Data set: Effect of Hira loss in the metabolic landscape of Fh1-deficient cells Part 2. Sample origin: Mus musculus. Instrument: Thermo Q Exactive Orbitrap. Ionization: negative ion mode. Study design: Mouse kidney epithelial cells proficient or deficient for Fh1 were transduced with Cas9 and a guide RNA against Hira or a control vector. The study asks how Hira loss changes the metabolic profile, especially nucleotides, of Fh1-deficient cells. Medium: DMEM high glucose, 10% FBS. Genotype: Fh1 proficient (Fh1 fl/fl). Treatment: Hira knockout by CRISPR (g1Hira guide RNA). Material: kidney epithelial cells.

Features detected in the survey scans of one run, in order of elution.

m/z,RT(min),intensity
695.245,11.16,2.8e5
487.181,11.16,1.6e5
173.082,11.16,1.4e5
878.311,11.16,1.3e5
119.071,11.16,1.0e5
260.089,11.16,9.8e4
125.900,11.18,8.2e4
154.037,11.18,7.2e4
103.077,11.18,7.1e4
141.056,11.18,7.1e4
123.009,11.18,7.0e4
731.258,11.20,4.4e5
349.121,11.20,2.5e5
218.035,11.20,2.5e5
229.059,11.20,2.4e5
672.210,11.20,2.0e5
610.192,11.20,1.2e5
225.065,11.20,1.2e5
170.028,11.20,1.0e5
155.983,11.20,9.4e4
220.033,11.20,9.2e4
411.131,11.20,9.1e4
240.144,11.20,8.7e4
793.259,11.20,8.3e4
425.146,11.20,7.7e4
670.248,11.20,6.5e4
95.962,11.22,9.5e5
226.049,11.22,8.1e5
242.080,11.22,7.7e5
365.125,11.22,7.1e5
154.027,11.22,3.9e5
200.069,11.22,3.9e5
98.974,11.22,1.9e5
166.027,11.22,1.8e5
96.973,11.22,1.7e5
214.071,11.22,1.4e5
217.083,11.22,1.1e5
245.056,11.22,1.1e5
828.283,11.22,7.4e4
209.070,11.22,6.8e4
